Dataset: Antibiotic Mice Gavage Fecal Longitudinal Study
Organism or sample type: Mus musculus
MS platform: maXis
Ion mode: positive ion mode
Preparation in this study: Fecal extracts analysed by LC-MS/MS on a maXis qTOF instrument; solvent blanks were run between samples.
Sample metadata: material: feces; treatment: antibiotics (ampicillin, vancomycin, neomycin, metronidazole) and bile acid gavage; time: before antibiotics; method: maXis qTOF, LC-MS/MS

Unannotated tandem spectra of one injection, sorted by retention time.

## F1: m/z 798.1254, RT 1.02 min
130.058	4
160.075	100
161.080	11
162.081	3
177.102	23
179.101	4
447.125	4
505.148	3
516.812	4
598.172	3
622.031	13
623.036	6

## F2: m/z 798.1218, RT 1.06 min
117.075	6
133.073	4
152.059	7
160.075	100
161.080	17
177.101	10
416.956	6
622.033	14
645.735	6
739.949	5

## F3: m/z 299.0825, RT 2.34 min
95.056	5
105.073	3
110.072	8
112.087	5
121.032	3
125.073	4
127.046	3
129.067	4
129.103	3
135.113	3
136.062	100
137.062	11
152.056	16
154.067	3
176.080	4
184.071	3
192.104	4
193.049	3
212.114	4
213.125	3
226.102	3
239.113	3

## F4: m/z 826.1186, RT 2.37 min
146.061	4
159.092	3
187.060	3
188.072	54
189.074	10
205.096	31
206.099	6
227.089	3
248.094	4
303.160	3
313.112	3
316.084	3
347.155	3
350.146	3
403.264	3
464.008	3
497.191	3
621.967	8
622.030	100
623.021	16
624.029	4
644.022	3

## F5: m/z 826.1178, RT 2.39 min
120.891	2
130.062	3
159.094	4
186.079	3
188.071	59
189.075	15
190.091	2
205.095	39
214.072	2
219.119	2
227.060	2
250.102	2
523.254	3
537.445	2
539.996	2
622.031	100
623.039	12
716.322	2

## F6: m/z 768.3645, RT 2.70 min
188.095	6
206.103	17
221.114	12
230.102	7
235.101	9
248.109	6
278.129	6
299.127	9
308.148	8
317.136	6
341.185	13
359.199	6
442.229	10
460.237	11
476.216	13
478.250	83
479.254	24
490.231	5
494.225	12
508.242	23
526.247	100
527.256	23

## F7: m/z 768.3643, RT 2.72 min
171.089	12
181.084	15
188.094	11
206.100	20
235.097	23
278.121	11
308.146	10
317.128	22
359.196	23
442.239	19
460.235	18
461.242	17
476.207	12
478.251	96
479.257	15
491.236	14
494.225	14
495.229	12
508.235	25
509.236	14
526.248	100
527.257	41

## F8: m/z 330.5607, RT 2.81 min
84.081	8
130.087	9
144.044	3
162.055	100
163.057	9
190.050	8
202.019	6
207.015	3
208.063	6
210.046	6
224.023	8
236.020	3
238.037	11
246.007	11
247.011	3
254.036	6
256.048	9
264.018	13
268.192	13
282.029	41
283.032	4
300.035	7

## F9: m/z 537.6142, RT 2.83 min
162.054	57
163.054	5
190.007	4
190.050	60
191.056	5
208.061	100
209.062	19
215.141	3
245.999	3
264.016	4
282.028	20
283.039	4
294.217	3
329.163	5
330.198	4
440.255	9
441.254	3
453.060	74
454.063	33
455.064	5
471.070	14
472.070	10

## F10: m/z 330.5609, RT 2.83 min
130.084	10
134.057	4
144.052	3
162.055	100
163.057	12
180.067	4
190.027	4
190.050	9
202.018	3
206.012	5
238.038	10
246.005	7
247.010	4
252.022	4
254.030	6
256.049	13
264.017	19
268.189	5
282.029	46
283.034	10
284.025	4
300.039	3

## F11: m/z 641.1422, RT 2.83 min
162.055	14
163.059	3
190.050	23
191.050	3
208.060	100
209.063	9
230.042	44
437.093	3
452.981	2
453.061	57
454.064	16
457.059	2
471.075	13
472.073	3

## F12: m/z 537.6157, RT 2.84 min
147.108	4
162.054	56
163.060	11
190.050	40
191.051	4
208.060	85
209.065	20
210.062	4
214.162	3
218.099	3
264.012	6
281.999	4
282.030	10
328.148	3
329.156	4
330.201	3
331.186	3
440.254	6
453.060	100
454.059	15
471.073	18
472.082	5

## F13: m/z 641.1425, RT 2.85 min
162.054	18
163.059	2
190.050	25
191.050	3
208.060	100
209.062	11
210.063	3
230.041	37
231.044	3
437.086	3
453.061	45
454.064	8
455.071	3
471.071	14
472.076	2

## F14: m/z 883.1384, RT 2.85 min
162.057	3
190.039	3
208.060	30
209.064	5
230.040	3
378.036	5
392.019	4
393.005	3
394.033	3
396.041	13
397.036	5
424.037	12
425.039	6
426.051	2
456.016	2
467.055	3
468.029	30
468.969	3
469.034	100
470.035	30
471.034	7
486.044	3

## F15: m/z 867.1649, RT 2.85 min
162.057	12
171.150	3
183.110	4
190.048	15
199.181	4
201.122	4
208.060	78
209.063	8
230.043	5
294.139	4
407.172	4
453.006	7
453.064	100
454.064	23
455.075	8
471.071	22
472.071	7
486.323	5
488.309	26
489.314	10
494.299	4
865.297	4

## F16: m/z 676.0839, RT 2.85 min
130.087	13
147.113	13
162.052	11
190.050	23
208.059	58
246.171	12
378.029	50
394.016	10
396.040	64
397.038	22
399.057	18
402.239	11
423.022	35
424.028	21
425.030	23
451.022	11
467.035	12
467.215	11
469.029	100
470.044	32
471.036	14
502.250	10

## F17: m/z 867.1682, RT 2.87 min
162.060	6
190.051	6
208.059	38
246.001	7
253.152	10
268.091	6
287.135	7
323.082	7
389.213	6
399.193	6
412.221	6
437.226	6
453.061	100
454.057	17
459.198	7
471.071	19
472.071	9
499.256	7
503.200	6
505.080	6
721.039	7
809.850	6

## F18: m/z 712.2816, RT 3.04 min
108.047	5
136.075	4
156.078	5
157.136	7
184.070	5
185.127	6
189.073	5
225.118	5
229.118	4
263.037	6
293.160	4
303.074	4
316.133	4
320.117	4
330.118	60
331.124	16
348.131	100
349.135	14
357.209	5
364.157	6
370.114	9
371.112	5

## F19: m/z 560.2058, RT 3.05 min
86.098	10
136.077	35
147.106	12
201.055	100
202.054	15
215.141	10
229.119	11
243.130	11
256.064	15
257.057	11
283.148	11
291.062	13
297.111	13
298.106	17
302.112	10
323.088	56
324.096	28
394.159	20
422.153	51
423.162	16
439.181	78
440.186	34

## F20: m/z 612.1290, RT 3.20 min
86.099	5
102.055	6
120.080	6
136.075	8
144.083	5
146.059	15
171.112	5
174.054	6
192.067	6
197.128	5
213.122	9
230.015	22
248.024	21
266.034	100
267.039	17
268.027	6
284.044	9
341.211	6
389.197	5
421.072	63
422.080	23
439.078	19

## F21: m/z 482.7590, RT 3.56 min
86.094	7
136.075	11
157.092	4
159.091	7
175.121	11
176.090	4
182.076	5
185.091	7
187.143	100
188.141	9
197.133	4
200.141	4
213.083	5
215.137	54
223.112	6
273.136	7
300.120	8
321.156	4
328.219	5
382.245	4
425.212	14
426.194	6

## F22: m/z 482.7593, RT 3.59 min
107.088	9
130.067	10
136.075	17
142.060	8
156.075	11
157.107	12
173.050	8
182.082	9
185.087	10
186.080	8
187.079	8
187.145	82
215.137	100
216.146	10
272.121	11
273.135	18
274.128	8
275.192	10
317.156	8
321.164	8
425.210	27
479.267	8

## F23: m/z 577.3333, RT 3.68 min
86.095	19
101.073	26
116.070	21
120.079	15
157.132	12
158.086	11
171.112	16
173.092	11
176.093	100
177.095	10
183.120	12
185.126	21
185.166	11
200.138	13
253.158	11
255.154	10
263.139	59
267.113	10
289.176	83
313.181	42
317.172	21
377.142	10

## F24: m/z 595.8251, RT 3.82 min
130.083	9
136.072	11
143.117	14
147.112	25
185.132	9
187.143	100
188.102	10
188.150	9
201.085	12
213.123	8
213.155	8
215.137	33
228.132	9
263.139	23
305.177	13
312.147	13
315.164	10
328.154	10
373.277	9
462.262	8
577.266	9
594.309	10

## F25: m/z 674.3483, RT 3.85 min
101.074	13
177.054	12
180.098	12
186.082	14
187.093	11
199.105	8
199.151	10
213.152	9
229.116	8
229.152	100
230.158	26
263.138	16
274.136	8
300.157	11
328.149	8
330.203	10
387.225	14
409.148	8
429.222	9
443.219	9
530.236	8
672.323	11

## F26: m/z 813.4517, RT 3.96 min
175.120	18
213.123	11
242.109	63
243.122	16
298.172	13
313.150	100
314.150	17
341.143	15
411.267	14
426.235	16
571.270	18
575.332	76
576.331	24
589.298	12
592.309	25
610.315	29
611.321	11
703.390	12
704.384	14
723.396	19
804.435	14
805.427	12

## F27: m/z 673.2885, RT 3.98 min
120.081	2
129.104	3
136.075	5
180.100	2
253.112	2
263.140	3
299.167	3
305.133	2
343.166	27
344.172	100
345.175	20
346.172	3
381.103	2
397.210	2
468.261	4
469.259	22
470.256	5
548.204	24
549.203	7
550.195	2
671.274	3
673.290	61

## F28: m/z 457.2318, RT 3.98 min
107.050	16
116.065	4
126.090	24
136.042	5
136.075	4
143.117	8
144.100	12
149.060	4
150.059	3
159.093	4
179.084	3
183.113	5
206.118	100
207.122	17
210.135	3
229.137	4
291.161	4
292.154	18
299.175	3
309.181	22
310.186	8
457.233	3

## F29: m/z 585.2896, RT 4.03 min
108.044	6
116.067	5
120.077	7
122.060	15
126.055	9
138.053	15
166.051	100
167.051	16
170.121	6
210.109	4
251.143	9
263.134	5
278.154	4
279.132	8
295.164	34
308.162	4
323.156	4
442.233	4
541.269	8
542.266	4
558.024	6
585.294	21

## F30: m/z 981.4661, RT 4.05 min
229.156	8
369.179	7
387.189	5
405.202	7
423.214	6
452.252	8
464.254	5
482.262	13
489.310	9
500.277	16
518.285	9
536.294	9
567.318	24
568.320	10
597.324	37
598.330	15
615.338	13
633.348	29
634.351	14
651.358	100
652.361	38
653.364	9

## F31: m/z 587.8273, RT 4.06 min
86.099	2
120.079	2
142.122	3
147.113	12
166.048	10
187.142	100
188.090	3
188.149	6
191.068	3
215.140	15
228.133	2
260.200	10
295.176	2
301.175	2
329.174	7
344.126	5
373.278	5
440.172	2
457.197	4
472.241	3
585.296	9
586.301	11

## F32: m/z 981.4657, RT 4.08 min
229.156	9
282.133	11
405.192	9
453.250	9
462.218	16
462.268	40
463.262	13
464.257	9
480.278	40
482.270	15
489.311	11
498.287	24
499.296	11
518.280	14
536.299	15
567.326	22
597.333	54
598.328	25
633.353	39
634.352	10
651.356	100
652.359	54

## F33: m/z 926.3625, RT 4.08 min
302.156	3
337.262	8
338.257	9
460.247	3
462.185	4
462.264	100
463.271	36
464.265	7
478.261	12
480.216	5
480.275	60
481.279	18
482.242	4
482.279	6
483.284	3
498.286	45
499.286	16
500.290	6
536.263	3
596.250	7
615.341	3
921.989	5

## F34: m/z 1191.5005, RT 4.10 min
462.203	7
462.264	33
463.265	10
480.276	55
481.289	11
482.278	8
498.287	100
499.294	27
500.286	15
516.297	16
517.304	7
596.252	6
651.354	6
1013.580	19
1014.581	12
1031.571	20
1032.587	19
1093.548	11
1111.526	18
1112.557	14
1113.534	6
1191.500	7

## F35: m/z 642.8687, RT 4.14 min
136.077	21
184.107	21
187.141	14
195.075	18
197.125	13
212.102	100
213.106	13
278.108	12
295.139	74
296.124	27
312.193	13
313.148	55
381.210	25
390.211	16
392.201	13
408.223	52
409.219	25
410.216	13
426.231	53
542.250	18
589.296	17
642.872	15

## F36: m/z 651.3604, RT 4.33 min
116.072	13
177.054	11
178.087	19
180.103	9
201.120	10
202.092	10
229.157	44
243.107	13
264.117	13
280.117	100
282.130	16
303.165	10
311.173	23
359.190	22
369.182	12
387.189	25
393.201	42
405.199	11
421.158	12
421.195	28
598.363	15
599.369	11

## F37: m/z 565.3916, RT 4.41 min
81.033	9
85.017	7
86.097	14
116.072	7
129.100	7
137.056	9
158.094	11
173.132	14
175.114	16
177.122	12
183.112	10
185.162	9
187.139	8
199.181	7
215.145	9
267.061	7
301.146	7
313.096	7
391.148	7
563.252	9
563.354	18
565.394	100

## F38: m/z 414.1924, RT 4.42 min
95.082	3
103.054	4
107.089	6
110.072	4
121.100	4
123.080	12
123.115	6
126.021	4
136.073	4
139.106	4
147.082	7
151.074	100
152.079	14
158.090	4
159.088	3
177.054	5
177.093	8
191.107	20
201.091	4
213.128	4
215.140	3
264.121	5

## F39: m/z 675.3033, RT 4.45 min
157.136	4
158.091	3
159.092	5
173.131	5
177.059	4
180.099	79
181.102	17
229.124	3
229.148	6
231.154	3
244.137	4
251.153	4
263.133	7
288.149	5
305.185	8
383.125	100
384.126	22
385.119	3
470.269	15
471.269	5
537.231	4
573.303	3

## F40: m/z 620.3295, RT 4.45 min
206.117	71
229.158	11
250.107	100
251.109	23
277.191	28
331.954	12
363.188	31
391.180	17
393.971	31
413.974	12
415.971	26
454.265	27
455.274	11
455.982	30
466.227	20
472.277	30
473.285	11
475.992	25
477.988	49
540.004	94
541.005	18
558.013	35

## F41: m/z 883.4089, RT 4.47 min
250.145	8
267.170	5
293.150	2
298.112	5
315.134	9
323.091	50
324.093	13
347.159	3
411.193	4
421.175	2
422.159	7
423.161	4
439.185	30
440.188	7
493.195	8
589.253	22
590.258	9
617.247	100
618.176	3
618.246	45
619.253	11
883.411	8

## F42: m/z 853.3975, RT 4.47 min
86.095	7
213.156	6
267.171	11
298.110	6
315.135	28
323.089	100
324.099	19
371.253	12
372.259	13
389.264	14
422.161	11
439.181	45
440.187	11
559.242	22
560.236	6
585.219	8
587.240	78
588.240	24
589.255	22
617.245	64
618.247	19
619.249	9

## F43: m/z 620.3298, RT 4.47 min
116.072	10
206.117	37
250.105	100
251.108	18
277.190	25
289.938	8
331.953	9
351.962	7
363.190	40
373.176	15
391.185	21
393.965	24
413.980	10
415.966	15
454.266	27
455.985	18
472.274	12
475.986	16
477.987	50
540.003	78
541.002	15
558.018	24

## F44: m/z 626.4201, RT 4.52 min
115.087	16
120.082	10
141.102	11
157.133	12
159.090	15
172.108	10
177.055	13
180.098	17
199.183	12
216.132	35
217.132	13
227.173	48
298.207	24
311.213	11
317.148	10
466.232	12
468.245	9
513.349	10
622.968	9
623.027	100
624.027	32
626.420	47

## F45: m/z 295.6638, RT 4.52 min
93.068	7
95.083	6
107.049	90
108.052	10
112.110	9
121.067	28
121.096	6
133.091	6
135.119	9
136.066	5
149.057	18
151.112	10
157.100	7
163.072	8
176.110	6
205.135	11
206.115	100
207.114	10
220.129	14
253.087	10
270.022	5
277.187	8

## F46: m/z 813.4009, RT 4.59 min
182.079	5
186.090	5
219.152	7
220.132	36
233.167	6
237.158	100
238.163	11
263.139	6
359.162	6
369.288	5
462.266	7
549.267	6
577.252	10
578.256	10
593.334	9
647.348	9
648.328	15
665.360	10
673.342	8
673.389	7
795.390	8
813.406	62

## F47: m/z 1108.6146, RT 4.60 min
147.119	7
162.090	6
187.108	6
252.176	6
265.113	5
265.157	9
387.236	6
465.277	7
516.302	6
565.383	7
591.313	86
592.314	56
593.153	7
593.330	100
594.292	7
594.338	26
595.252	12
595.324	6
596.258	9
615.320	8
690.239	6
1091.481	12

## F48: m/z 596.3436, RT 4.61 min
343.163	43
344.171	100
345.174	43
346.178	6
468.247	17
469.252	18
470.260	17
471.266	4
593.329	17
594.334	13

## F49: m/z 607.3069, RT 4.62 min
84.076	5
110.070	5
124.074	10
128.125	5
180.101	100
181.102	10
183.086	5
197.081	8
206.110	7
228.092	5
284.133	5
301.151	9
303.172	27
304.172	9
305.122	5
305.176	8
314.176	5
317.104	8
319.154	8
343.163	6
589.247	5
607.308	6

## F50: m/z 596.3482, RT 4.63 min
180.100	2
343.164	49
344.170	100
345.176	51
346.176	9
468.248	16
469.255	15
470.262	30
471.266	8
593.330	14
594.338	11
596.350	6

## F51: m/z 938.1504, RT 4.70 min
130.047	17
147.075	100
204.086	9
229.092	12
233.110	7
260.161	68
261.164	7
314.180	10
342.168	11
343.176	7
373.247	19
428.304	8
448.271	12
450.296	14
455.260	15
458.188	9
460.271	14
461.277	9
477.322	7
531.276	9
573.370	14
787.367	9

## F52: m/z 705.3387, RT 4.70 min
116.074	4
126.026	6
162.054	43
163.059	5
177.056	7
180.102	12
190.049	28
197.136	4
208.061	100
209.062	8
233.163	4
253.111	6
263.134	10
279.133	4
285.160	5
337.248	6
355.259	5
356.264	4
373.268	4
462.264	7
480.273	9
481.271	7

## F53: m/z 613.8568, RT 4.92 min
116.072	11
120.081	9
136.077	12
175.121	14
180.098	34
185.130	12
217.080	33
232.144	11
242.146	9
245.076	66
298.102	10
305.196	11
316.112	100
317.119	15
345.229	15
359.198	34
360.191	12
387.186	31
388.203	10
429.199	30
571.398	12
611.353	10

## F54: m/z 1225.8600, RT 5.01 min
355.261	9
356.263	2
373.271	30
374.274	8
391.282	24
392.285	6
409.292	13
410.294	4
817.577	100
818.580	52
819.583	15
820.586	3

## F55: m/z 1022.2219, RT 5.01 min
355.260	34
356.264	9
373.271	100
374.275	29
375.277	4
391.281	61
392.285	16
409.292	24
410.296	7
817.576	63
818.580	30
819.585	9
820.589	2

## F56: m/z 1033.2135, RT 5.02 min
355.262	32
356.263	8
373.272	100
374.278	34
375.269	8
391.282	57
392.283	14
409.284	13
410.288	6
426.315	20
427.317	7
431.274	67
432.274	23
449.276	3
625.270	5
817.577	46
818.508	3
818.586	27
819.579	7
839.559	32
840.567	19
841.555	6

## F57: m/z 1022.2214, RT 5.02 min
355.260	32
356.263	9
373.271	100
374.274	25
375.279	4
391.282	54
392.285	13
393.292	2
407.277	3
409.293	17
410.299	5
817.578	38
818.583	22
819.588	6
820.581	2

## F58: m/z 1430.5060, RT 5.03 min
373.273	9
391.281	5
409.295	3
817.458	2
817.578	100
818.578	52
819.586	17
820.590	4
1225.862	5
1226.859	3
1227.862	2

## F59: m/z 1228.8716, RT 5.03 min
355.260	32
356.265	10
373.271	100
374.275	31
375.275	5
391.282	45
392.285	14
409.292	13
410.295	3
799.565	3
817.577	26
818.581	16
819.580	5

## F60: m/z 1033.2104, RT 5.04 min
343.252	6
355.253	28
373.211	14
373.268	100
374.275	35
391.281	23
392.286	16
409.173	6
409.293	17
410.301	18
426.321	11
431.270	54
432.264	9
595.237	6
623.199	8
625.326	6
626.317	7
626.365	6
817.577	28
818.578	21
839.557	25
840.565	19
